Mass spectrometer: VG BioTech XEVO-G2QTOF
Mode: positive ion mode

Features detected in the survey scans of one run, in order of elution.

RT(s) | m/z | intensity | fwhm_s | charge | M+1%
327 | 580.185 | 1.7e2 | 4 | - | -
328 | 487.194 | 2.7e2 | 4 | - | -
328 | 567.222 | 2.2e2 | 7 | - | -
328 | 396.193 | 1.4e2 | 3 | - | -
328 | 514.221 | 1.4e2 | 2 | - | -
328 | 584.230 | 1.8e2 | 2 | - | -
328 | 102.013 | 1.5e2 | 6 | - | -
328 | 684.208 | 1.2e2 | 4 | - | -
329 | 128.950 | 2.5e2 | 8 | - | -
329 | 609.150 | 1.9e2 | 2 | - | -
329 | 638.192 | 3.5e2 | 3 | - | -
329 | 541.214 | 1.8e2 | 2 | - | -
329 | 463.197 | 3.1e2 | 3 | - | -
329 | 442.267 | 2.9e2 | 1 | - | -
329 | 514.240 | 1.7e2 | 2 | - | -
329 | 145.050 | 1.6e2 | 3 | - | -
329 | 147.931 | 1.3e2 | 3 | - | -
329 | 495.223 | 1.2e2 | 4 | - | -
330 | 185.155 | 2.7e2 | 3 | - | -
330 | 463.184 | 1.8e2 | 3 | - | -
330 | 188.956 | 1.4e2 | 10 | - | -
330 | 223.987 | 1.4e2 | 7 | - | -
331 | 195.140 | 1.4e2 | 10 | - | -
332 | 1169.376 | 2.5e2 | 6 | - | -
332 | 481.192 | 2.3e2 | 8 | - | -
332 | 503.259 | 1.5e2 | 9 | - | -
332 | 133.100 | 1.4e2 | 6 | - | -
332 | 547.215 | 3.4e2 | 6 | - | -
332 | 568.218 | 3.3e2 | 5 | 1 | 55
332 | 667.191 | 3.0e2 | 7 | 1 | 30
332 | 765.118 | 2.5e2 | 6 | - | -
332 | 761.128 | 2.2e2 | 6 | - | -
332 | 761.107 | 1.8e2 | 6 | - | -
332 | 622.214 | 1.6e2 | 5 | - | -
332 | 737.117 | 1.6e2 | 5 | - | -
332 | 263.165 | 1.5e2 | 7 | - | -
332 | 586.241 | 1.4e2 | 6 | - | -
333 | 568.209 | 4.1e2 | 7 | - | -
333 | 1251.314 | 3.4e2 | 5 | - | -
333 | 764.118 | 1.8e2 | 4 | - | -
